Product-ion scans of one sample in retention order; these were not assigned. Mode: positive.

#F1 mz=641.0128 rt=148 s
strong (>30%): 641.0042 602.0240
medium (5-30%): 393.9815 541.9984 233.0033 345.2460 582.0109 212.9186 617.9688 447.9293 637.9734 622.0271 583.0288 271.9456 248.8757 499.1999 538.0186 603.0135 168.0769 219.0138 420.4838 241.9428 459.9877 591.8465 165.0018 268.9179 368.8828 427.7638 469.7563 541.9309 582.8704 585.0445 585.9681 605.0284 614.9040 209.0198

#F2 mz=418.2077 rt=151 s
strong (>30%): 236.1286 253.1545 123.0429 418.2046
medium (5-30%): 165.0569 237.1316 254.1607 166.0615 179.0189 292.0400
weak (<5%): 137.0574 402.1193

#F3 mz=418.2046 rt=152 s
strong (>30%): 253.1554 236.1297 123.0438 418.2014
medium (5-30%): 165.0525 237.1335 254.1675
weak (<5%): 163.0786 177.0534 237.0811 286.1754 377.0234 249.1280 347.1040

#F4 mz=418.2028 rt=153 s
strong (>30%): 236.1288 253.1533 123.0409 418.2022 165.0560 237.1327
medium (5-30%): 235.1414 317.7197 328.7098 359.9077 176.9296 387.2168 413.0440 196.9515 189.0987 156.0096 191.0252 245.0846 359.1012 375.9853 416.6915 143.0824 231.1629 251.0562 395.4675 137.0632 225.9271 200.9391 254.1616 312.1764 171.0917 238.0354 274.2217 277.1196 341.8730 173.0583

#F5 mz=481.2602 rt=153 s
strong (>30%): 481.2596
medium (5-30%): 320.0079 460.1422 474.2180 329.0591 436.9340 84.0809 239.2565 127.1503 164.1167 173.0995 252.1312 306.2084 319.8698 359.9203 405.0393 436.2242 172.1459 189.0734 308.8513 402.8518 417.2069 455.0508 472.8971 126.0554 155.0090 199.0393 287.7983 354.9460 386.9391 342.9241 479.3015 337.1916 376.2081 428.9848 439.0396

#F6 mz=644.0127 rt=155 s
strong (>30%): 644.0074 641.0076
medium (5-30%): 602.0241 641.5073 642.0173
weak (<5%): 204.9716 639.9621 518.0054 562.0049 469.2358 621.9586 528.0320 535.9402 160.0924 473.4051 603.0196 176.8914 289.9474 472.8990 402.7481 430.9341 638.9518 351.4201 130.0674 330.9623 382.9943 391.9701 578.9664 154.0914 220.0507 227.9279 598.3635 195.0342 446.4799 204.8564 245.9181

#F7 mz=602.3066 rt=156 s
strong (>30%): 602.3126
medium (5-30%): 180.1009 566.2834 518.2606 584.3060 206.1195 234.1379 245.0455 366.1487 456.2174 548.2561 294.2128 198.1089 496.5870 86.0960 235.1518 440.2530 518.2286 484.5670 526.0718 199.1120 351.0351 572.0801 587.3400 156.0987 275.1813 301.0980 567.2910 588.6422 217.0029 424.2448 504.1157 526.1771 551.3131 458.8829 577.0955

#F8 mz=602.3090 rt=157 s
strong (>30%): 602.3100 206.1168
medium (5-30%): 147.0450 584.3011 440.2543 587.3450 277.1850 275.1743 150.0934 548.2789 549.2811 563.9338 438.3118 277.0495 467.9911 382.2141 216.1264 420.2464 213.8789 406.2437 438.2629 519.2429 180.1023 196.1584 315.1901 457.2699 518.2609 324.1973 332.1768 355.2063 372.2409 335.9590 385.0163 234.1391 247.0702 304.0373

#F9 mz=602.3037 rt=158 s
strong (>30%): 602.3083
medium (5-30%): 548.2641 147.0472 206.1153 585.3049 600.0585 301.0907 207.1227 278.1992 456.2691 520.1221 277.1902 600.2938 423.2166 204.1167 282.9625 180.0762 148.0464 150.0849 518.2773 575.3842 216.1204 226.9227 396.8419 473.2804 140.0841 275.1688 432.3851 494.5322 354.2169 398.7629 238.0433 240.1266 269.0476 467.2006 500.8637

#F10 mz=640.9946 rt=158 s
strong (>30%): 641.0021 602.0233
medium (5-30%): 582.0204 603.0293 562.0104 329.9514 518.9897
weak (<5%): 167.0844 493.9095 512.0203 517.9959 245.9367 604.0418 125.9948 289.9459 599.0729 239.9435 247.9309 262.0446 280.9269 288.6939 570.1929 143.1126 440.8680 540.0038 478.0052 455.9968 176.9901 301.8164 597.9474 265.9487 282.0567 331.1106 529.0950 611.2842

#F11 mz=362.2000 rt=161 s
strong (>30%): 362.1991
medium (5-30%): 157.0481 337.1991 155.0853 85.0242 321.2107 119.0670 155.0675 307.0524 217.1240 156.0867 257.9787 263.0748 141.1040 319.2025 116.0683 309.2175 286.1186 107.0827 226.1577 243.1332 343.1567 353.9605 189.2191 216.0612 328.9240 340.9719 354.9408 211.1431 225.1656 317.1865

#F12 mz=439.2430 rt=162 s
strong (>30%): 147.0440 294.2218 292.2034 206.1194
medium (5-30%): 277.1968 204.1029 275.1745 203.1177 439.2451 293.2032 423.2299 205.1274 276.1843 323.0917 149.0594 148.0405 294.1788 295.2221
weak (<5%): 396.0760 197.9685 203.0944 232.1178 422.1540 141.0143 426.1792 223.1402 266.0862

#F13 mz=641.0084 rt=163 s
strong (>30%): 641.0024 602.0229
medium (5-30%): 562.0073 582.0182 603.0071 285.3230 393.9922 455.9789 597.9673 638.0006 225.9677 540.0334 550.4479 265.1085 407.0255 599.1111 398.9774 456.9031 515.3999 517.9854 246.9288 573.0204 622.0099 443.0836 267.9794 377.9766
weak (<5%): 127.0859 245.9312 521.9981 542.0145 167.0698 358.1635 401.2956 492.2154 496.5725 497.1797

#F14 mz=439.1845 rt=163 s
strong (>30%): 147.0452 204.1021 439.1874 292.2049 206.1192 201.0569
medium (5-30%): 275.1740 205.1059 119.0472 294.2208 148.0480 323.0886 282.0875 293.2082 277.1954 256.0559 257.0659 146.1693 265.0983 129.1395 220.1317 297.1113 241.0422 298.1066 423.2267 78.9510 247.9413 120.0835 339.1360 235.0742 203.1190 205.0605 244.9673 329.1148 191.0462 229.0487

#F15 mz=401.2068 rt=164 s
strong (>30%): 401.2091 220.1364 253.1574
medium (5-30%): 236.1316 237.1486 377.0041 123.0419 221.1347 366.9985 159.0835 211.1104 254.1539 162.0620 303.1790 130.0680 162.9938 165.0510 342.0731 339.3781 313.9424 328.9664 143.0002 257.0732 332.9821 119.0499 119.9541 260.9747 275.9359 288.0407 349.0902 362.8408 244.9364 147.0003 191.0451 200.9872 269.9379

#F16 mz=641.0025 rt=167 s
strong (>30%): 641.0046 602.0273
medium (5-30%): 622.0363 247.9313 373.9727 582.0378 243.9428 517.9984 313.1696 87.0591 416.2247 637.5450 292.2051 397.1445 310.0235 639.2634 639.3414 277.9297 240.9482 290.0003 309.9501 424.8850 477.2827 517.9675 520.0052 562.0060 252.9131 272.0055 277.7467 538.0101 86.8926 116.0718 325.1949 329.9536 349.9662 399.0500

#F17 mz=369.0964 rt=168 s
strong (>30%): 247.9349 357.1192 243.9404 212.9095 297.9889 300.0102 359.0122 118.9828 297.1183 224.9145 367.0135 84.0788 123.0433 334.7649 357.2112 227.9915 355.9505 220.0128 245.9414 349.1423 360.4146 239.0896 265.0936 317.2003 332.9404 253.0685

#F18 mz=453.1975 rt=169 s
strong (>30%): 453.1987
medium (5-30%): 451.2158 422.3260 364.0842 348.3246 298.8972 293.0994 406.0069 255.1661 238.9196 269.9239 359.6972 365.9837 178.0329 248.0667 295.9983 391.0199
weak (<5%): 177.0536 191.0947 377.1802 408.4321 131.9690 155.0826 213.0495 291.2084 317.0311 159.0711 161.0965 264.9759 336.2279 414.8752 87.0998 126.0543 140.0692 421.0136 436.0645

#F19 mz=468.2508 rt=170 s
strong (>30%): 468.2450 177.0538 292.2049 466.2830
medium (5-30%): 147.0432 204.1031 178.0568 275.1763 322.2135 145.0283 323.2254 234.1136 448.5416 148.0498 177.0248 117.0350 276.0661 133.9729 306.1827 231.0672 188.1525 381.1997 119.0494 274.1895 305.1148 422.8315 311.0178 417.0950 101.0686 407.1573 126.0924 206.1115 236.0482 330.9212 118.0391 257.0244

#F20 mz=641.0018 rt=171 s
strong (>30%): 641.0028 602.0222
medium (5-30%): 539.9978 582.0195 265.9428 290.9303 405.6616 499.9868 502.7445 246.9224 518.0098 639.3309 336.9486 534.4515 364.0998 371.9965 487.9247 311.9438 332.8936 357.2353 565.0576
weak (<5%): 297.9622 185.9489 375.9594 535.1418 201.0500 359.3508 429.1808 572.7404 248.9212 330.0685 333.9555 443.1049 559.9148 340.2336 511.9994

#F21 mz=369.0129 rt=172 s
strong (>30%): 353.9547 245.9392 247.9293 271.9291 243.9469 359.2495 275.1246 307.9968 357.9938 234.9164 274.0619 177.1649 347.0099 318.9956 349.8699 328.7276 228.9129 269.9371 274.7125 249.0804 343.8821 357.0330 118.0655 226.9110 322.6679 328.7631 348.7455 369.0076

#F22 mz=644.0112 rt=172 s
strong (>30%): 644.0094
medium (5-30%): 641.0013 602.0235 641.5083
weak (<5%): 603.0253 642.0058 439.9697 562.0113 637.9833 542.0162 204.0454 582.0255 261.0304 455.9978 517.9849 344.7453 579.5647 640.9073 208.9709 138.9634 580.4937 604.0161 640.9370 171.8437 466.0885 253.0913 436.9878 602.5223 182.1008 152.9634 373.9661 477.9119 509.9709 91.0960 281.9609

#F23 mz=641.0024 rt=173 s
strong (>30%): 602.0268 641.0095 603.0224
medium (5-30%): 542.0139 621.7137 599.9642 561.9872 411.9802 329.9565 294.2545 477.3799 558.0082 272.9453 476.0017 503.9626 202.9839 204.9688 411.0777 291.1593 500.0017 309.0953 229.9233 315.1322 479.9784 366.9980 497.1459 285.9440 570.1058 299.0754 371.9671 467.3512 484.7943 537.2919 285.1010 345.1770 591.8806

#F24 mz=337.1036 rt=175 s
strong (>30%): 337.1056
medium (5-30%): 182.0818 164.0720 134.0511 281.0888 308.9789 165.0805 329.1885 271.9743 311.7155 169.0196 208.0943 335.0964 250.9356 189.1367 335.2526 136.9897 190.9859 289.8515 303.0649
weak (<5%): 110.0691 150.0959 206.0523 312.1986 171.0580 269.0720 232.9071 213.0387

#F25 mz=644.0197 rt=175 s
strong (>30%): 641.0052
medium (5-30%): 641.5170 602.0142 266.9300 642.0001 450.9384 582.0378 639.9782 540.0061 641.2778 640.0072 393.9666 518.9991 540.9898 581.0124 575.0417 350.6842 431.1759 496.2188 192.0472 267.9396 333.0693 520.2736 562.0019 488.0025 524.5687 564.6327
weak (<5%): 303.0497 399.9524 411.0011 497.9991 641.8116 171.9557 243.9520 545.2913 288.9840

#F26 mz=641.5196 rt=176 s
strong (>30%): 602.0226 274.9366 455.9955
medium (5-30%): 518.0136 582.0152 542.0192 601.9606 540.0148 296.9381 373.9705 313.9817 374.8888 333.9465 369.0199 190.0529 249.1823 506.7098 632.0480 287.9513 326.0960 494.0164 580.0116 210.9038 503.6958 331.9521 333.8370 335.0193 425.4905 407.0687 415.0417 443.0709 471.3719 560.3325 561.0600 319.0469 353.9543

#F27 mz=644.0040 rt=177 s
strong (>30%): 644.0087 641.0065
medium (5-30%): 602.0247 641.4962 622.0341
weak (<5%): 387.9956 582.0112 642.0131 539.9946 265.9424 637.9818 518.9980 581.9304 331.9520 391.9870 448.5385 601.9459 298.0082 301.0753 476.0061 566.1066 608.0549 612.9239 641.7794 351.9612 630.9584 296.0996 413.9783 532.5148 602.9049 603.0048 264.9359 542.0266 247.9692 539.1492 558.0403

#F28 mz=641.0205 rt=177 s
strong (>30%): 602.0195 582.0132 562.0120
medium (5-30%): 576.8977 521.9938 537.3372 569.6107 455.9795 482.3555 559.9625 603.0264 299.0270 566.5969 122.0043 185.9498 105.0317 342.1114 521.6794 612.3606 523.1455 160.9857 225.9973 254.9286 318.7077 337.0094 338.8110 461.1433 583.0467 610.1036 182.0831 377.1593 637.7449 280.0128 489.9337 547.4213 577.4211

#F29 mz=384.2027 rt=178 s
strong (>30%): 260.1277 384.2069
medium (5-30%): 261.1331 341.1019 331.2194 361.0201 369.9857 254.1339 309.0780 327.0321 259.1116 382.1895 186.9240 348.1730 200.1118 341.0201 351.0175 201.1036 375.1494 290.1805 332.8888 370.0285 216.9825 136.0595 229.9185 280.0707 99.9848 242.9695 322.1207 340.0083 237.1543 275.1090 220.1328 254.9216 365.0965 183.0812

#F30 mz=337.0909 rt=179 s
strong (>30%): 84.9583 281.1292 100.0741 148.1085 135.0774 150.0917 90.9772 151.0993 229.0336 217.0448 240.1368 243.8752 250.9353 296.1312 307.0554 316.0301 229.1210 256.9164 296.0224 298.0374 310.0221 332.2290 314.2047

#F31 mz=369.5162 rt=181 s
strong (>30%): 247.9339 328.6947 285.1896 348.9945 246.9212 286.2766 306.9889 245.9199 311.9489 211.0511 263.8056 330.0058 285.9463 357.2352 358.0140 313.9366 338.6570 149.1337 274.9326 296.9352 339.1790 229.9193 299.1612 185.9455 345.9601

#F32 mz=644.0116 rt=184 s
strong (>30%): 644.0101 641.0034
medium (5-30%): 602.0157 641.5121
weak (<5%): 393.9662 352.1076 434.9383 582.0276 602.1923 628.2681 540.7890 482.2370 509.1267 561.3562 562.0172 191.0973 324.0405 421.1248 542.0317 314.0471 622.0111 641.2299 277.1077 309.8829 351.9669 639.9726 640.5721 413.1047 449.4991 161.0568 494.3308 229.9116 230.9158 285.0983 299.8023 583.1609

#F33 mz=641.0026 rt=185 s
strong (>30%): 641.0052 602.0198
medium (5-30%): 562.0098 247.9358 582.0037 580.3553 639.1770 393.9661 539.9829 542.0178 338.1302 540.0079 596.5377 518.0086 603.0278 519.0009 194.0598 266.9280 392.2280 617.9572 263.0683 587.2388 151.0248 378.1119 497.5911 406.4755 313.1010 396.1658 287.9528 373.1424
weak (<5%): 340.1244 480.6616 300.0619

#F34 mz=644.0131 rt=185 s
strong (>30%): 644.0081 641.0073
medium (5-30%): 602.0225 603.0256 518.0026
weak (<5%): 277.1948 641.9958 641.4939 323.0831 534.2062 139.0423 400.1730 540.0179 393.9658 583.0134 254.9212 433.0365 571.5948 622.0205 230.7578 331.0551 502.2073 438.3485 429.5172 501.9773 244.9377 598.9522 625.3252 642.3361 403.0384 194.0513 211.9121 214.9931 289.9422 307.0709 340.1324

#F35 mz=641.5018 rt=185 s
strong (>30%): 602.0254 582.0061 562.0115
medium (5-30%): 212.9160 336.9799 603.0386 586.7338 331.9570 587.4323 244.8788 182.9596 277.2013 639.9720 287.9473 638.9862 383.2787 622.0305 435.0025 518.0079 530.2735 310.9312 377.0927 508.1402 601.7049 351.9482 388.0371 450.5437 226.1471 232.8717 285.1573 488.2426 500.2670 309.0603 475.9873 519.1858 133.1020

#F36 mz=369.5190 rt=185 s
strong (>30%): 349.0020 360.0063 120.9759 339.0034
medium (5-30%): 318.7093 344.9437 354.9607 264.0509 329.7244 148.1170 179.0164 229.8720 288.7195 319.0133 185.1352 296.1727 131.0488 290.9693 318.9597 147.0784 308.8382 354.6648 100.9718 335.0683 145.0981 340.0086

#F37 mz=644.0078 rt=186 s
strong (>30%): 644.0079 641.0083
medium (5-30%): 602.0264 641.5215 642.0078 457.9706 193.0731 603.0186 351.9610
weak (<5%): 97.0563 185.1649 301.0528 517.9988 279.0649 539.9979 249.9481 406.2952 599.2031 226.9766 429.2136 557.1660 582.0270 640.9067 316.9550 374.9449 642.2703 255.1689 255.9077 291.0392 435.9792 466.8754 183.9538 214.0508 215.1035 415.1160 423.1965

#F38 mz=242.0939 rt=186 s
strong (>30%): 242.0951
medium (5-30%): 192.0789 137.0622 123.0387 108.0124 121.0971 122.0343 199.9996 229.0908 94.0425 158.0595 183.1572 207.0580 160.9945 162.9992 202.8845 200.0378 205.0916 239.0946 138.0040 153.0862 197.0484 225.0455 139.0886 211.0314
weak (<5%): 185.0634 205.1609

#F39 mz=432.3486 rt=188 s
strong (>30%): 432.3513
medium (5-30%): 414.3411 396.3263 140.1088 162.1299 415.3401 412.1222 248.1711 362.8838 164.1376 78.9850 85.0322 234.9978 364.9962 386.9985 97.0617 167.1305 184.0671 190.1574 260.9568 177.1468 235.0599 275.1007
weak (<5%): 86.0990 149.0617 362.1736 98.9678 325.0984 224.0213 263.1619 334.0715 157.0976 273.2141 347.9480 392.1021 420.9650

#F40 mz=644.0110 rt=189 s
strong (>30%): 644.0101 641.0015
medium (5-30%): 602.0282 641.5034 538.0029 303.0666 540.0070 247.9344 521.9905 269.9380 477.9889
weak (<5%): 476.0291 561.9983 512.8279 582.5631 642.0093 181.0750 311.0331 351.9769 381.7316 314.9037 522.7225 396.9447 462.4433 524.9069 622.0038 626.2748 467.8466 639.9781 640.5025 642.5073 267.9162 353.9609 453.0126 455.9900 523.0001

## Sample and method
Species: Homo sapiens
Acquired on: impact
Study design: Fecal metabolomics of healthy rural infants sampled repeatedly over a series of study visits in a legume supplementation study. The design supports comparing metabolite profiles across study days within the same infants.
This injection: time: day 24; extract: ethanol-water (9:1); method: C18 reverse phase, ESI positive, Maxis Impact HD; material: feces; clinical group: healthy
Dataset: Malawi Legume Study
